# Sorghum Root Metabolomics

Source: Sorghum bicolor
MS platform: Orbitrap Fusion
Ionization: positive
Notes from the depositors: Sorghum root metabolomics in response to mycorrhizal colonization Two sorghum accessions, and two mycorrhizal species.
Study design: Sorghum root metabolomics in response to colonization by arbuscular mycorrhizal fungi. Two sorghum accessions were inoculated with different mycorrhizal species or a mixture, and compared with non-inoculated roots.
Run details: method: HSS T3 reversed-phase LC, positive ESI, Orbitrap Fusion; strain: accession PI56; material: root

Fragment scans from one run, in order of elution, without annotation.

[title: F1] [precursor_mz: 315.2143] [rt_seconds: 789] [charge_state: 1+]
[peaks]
mz:173.5081 ab:19
mz:186.5669 ab:2
mz:218.1900 ab:100
mz:244.2053 ab:5
mz:246.2214 ab:9
END

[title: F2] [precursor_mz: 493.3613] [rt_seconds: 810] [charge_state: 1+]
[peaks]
mz:149.8638 ab:5
mz:250.1774 ab:100
mz:266.1720 ab:51
mz:342.8821 ab:5
mz:480.2531 ab:6
mz:485.4620 ab:6
END

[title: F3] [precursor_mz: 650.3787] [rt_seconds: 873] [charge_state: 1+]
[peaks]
mz:89.0593 ab:8
mz:95.0153 ab:29
mz:121.0310 ab:5
mz:133.0846 ab:5
mz:145.0672 ab:17
mz:147.0465 ab:100
mz:165.0577 ab:6
mz:189.0937 ab:7
mz:191.0726 ab:19
mz:221.0856 ab:8
mz:239.0943 ab:27
mz:581.2441 ab:5
END

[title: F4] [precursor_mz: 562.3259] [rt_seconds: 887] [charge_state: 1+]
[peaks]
mz:95.0153 ab:34
mz:121.0311 ab:10
mz:134.0116 ab:5
mz:145.0673 ab:46
mz:147.0466 ab:100
mz:165.0576 ab:10
mz:189.0934 ab:28
mz:191.0728 ab:16
mz:239.0948 ab:15
mz:283.9790 ab:5
mz:311.2449 ab:4
mz:499.7028 ab:6
END

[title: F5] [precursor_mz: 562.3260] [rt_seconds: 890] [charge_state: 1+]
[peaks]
mz:89.0594 ab:4
mz:95.0153 ab:31
mz:117.0726 ab:5
mz:121.0312 ab:6
mz:145.0675 ab:47
mz:147.0465 ab:100
mz:156.9237 ab:5
mz:172.1171 ab:5
mz:189.0935 ab:26
mz:191.0729 ab:14
mz:239.0945 ab:19
mz:455.7502 ab:4
END

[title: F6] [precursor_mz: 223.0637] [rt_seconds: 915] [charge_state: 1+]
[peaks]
mz:86.6955 ab:29
mz:173.5090 ab:100
mz:178.1684 ab:25
mz:209.0105 ab:29
END

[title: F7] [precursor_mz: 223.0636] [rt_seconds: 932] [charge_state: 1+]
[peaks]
mz:141.9805 ab:45
mz:148.5187 ab:100
mz:173.5118 ab:99
mz:184.9156 ab:51
mz:209.0115 ab:44
END

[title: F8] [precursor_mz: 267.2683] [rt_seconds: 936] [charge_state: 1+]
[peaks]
mz:89.5434 ab:3
mz:95.0850 ab:5
mz:98.9836 ab:100
mz:103.2565 ab:3
mz:106.7153 ab:3
mz:145.6691 ab:3
mz:149.7962 ab:3
mz:173.4820 ab:4
mz:173.4919 ab:5
mz:173.5031 ab:34
mz:173.5203 ab:20
mz:173.5452 ab:3
END

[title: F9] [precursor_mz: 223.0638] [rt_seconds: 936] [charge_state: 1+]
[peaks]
mz:93.2829 ab:12
mz:95.3498 ab:11
mz:173.5012 ab:100
mz:173.5201 ab:49
END

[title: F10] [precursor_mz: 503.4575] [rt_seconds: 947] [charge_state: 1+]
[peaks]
mz:123.1159 ab:27
mz:303.7657 ab:3
mz:364.3197 ab:32
mz:430.3668 ab:100
mz:503.4556 ab:24
END

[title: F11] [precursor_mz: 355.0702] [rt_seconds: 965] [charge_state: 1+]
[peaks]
mz:91.0567 ab:59
mz:107.0854 ab:3
mz:133.9371 ab:3
mz:266.9995 ab:7
mz:268.9785 ab:20
mz:273.1075 ab:3
mz:285.0093 ab:100
mz:303.0198 ab:14
mz:308.9004 ab:3
END

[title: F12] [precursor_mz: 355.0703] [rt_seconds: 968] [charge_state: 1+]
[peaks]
mz:91.0567 ab:57
mz:100.0430 ab:3
mz:267.0005 ab:7
mz:268.9783 ab:27
mz:285.0094 ab:100
mz:303.0203 ab:18
mz:308.8982 ab:4
mz:344.7314 ab:3
END

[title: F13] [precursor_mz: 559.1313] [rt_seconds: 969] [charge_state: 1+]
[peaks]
mz:107.8464 ab:3
mz:123.1162 ab:10
mz:133.9425 ab:4
mz:235.7359 ab:3
mz:239.9795 ab:4
mz:357.2571 ab:4
mz:358.0697 ab:5
mz:376.4263 ab:4
mz:420.3838 ab:11
mz:486.4301 ab:44
mz:559.1312 ab:100
END

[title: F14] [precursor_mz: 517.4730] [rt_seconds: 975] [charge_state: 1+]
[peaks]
mz:123.1162 ab:50
mz:353.9117 ab:4
mz:378.3362 ab:16
mz:444.3832 ab:100
mz:517.4733 ab:35
END

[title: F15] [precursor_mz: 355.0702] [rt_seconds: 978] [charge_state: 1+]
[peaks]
mz:83.0849 ab:3
mz:86.8829 ab:3
mz:91.0567 ab:55
mz:109.1011 ab:4
mz:110.1288 ab:3
mz:122.9929 ab:3
mz:148.0255 ab:3
mz:205.1195 ab:3
mz:240.2683 ab:3
mz:268.9777 ab:23
mz:278.7975 ab:3
mz:284.9827 ab:2
mz:285.0094 ab:100
mz:285.0456 ab:4
mz:300.7364 ab:3
mz:303.0208 ab:14
END

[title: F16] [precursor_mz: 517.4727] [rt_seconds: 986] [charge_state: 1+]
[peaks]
mz:123.1162 ab:37
mz:369.0393 ab:4
mz:378.3368 ab:25
mz:444.3835 ab:100
mz:517.4725 ab:26
END

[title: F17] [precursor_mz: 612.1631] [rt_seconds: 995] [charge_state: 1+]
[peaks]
mz:179.2128 ab:4
mz:223.0630 ab:22
mz:223.1198 ab:3
mz:225.0424 ab:19
mz:227.0223 ab:5
mz:281.0514 ab:11
mz:285.0101 ab:11
mz:299.0612 ab:100
mz:355.0695 ab:33
END

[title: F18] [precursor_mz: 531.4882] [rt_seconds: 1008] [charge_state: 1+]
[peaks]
mz:80.0579 ab:6
mz:123.1164 ab:26
mz:227.0116 ab:6
mz:268.2996 ab:6
mz:307.7253 ab:6
mz:316.9745 ab:8
mz:324.9670 ab:6
mz:392.3526 ab:15
mz:458.3991 ab:100
mz:531.4871 ab:40
END

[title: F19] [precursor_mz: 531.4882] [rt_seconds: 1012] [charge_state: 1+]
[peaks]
mz:123.1160 ab:25
mz:392.3518 ab:24
mz:458.3989 ab:100
mz:515.3815 ab:5
mz:531.4874 ab:57
END

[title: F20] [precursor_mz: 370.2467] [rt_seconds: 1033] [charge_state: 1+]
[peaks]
mz:124.0864 ab:100
mz:176.9166 ab:6
mz:200.0637 ab:5
mz:250.9700 ab:6
END
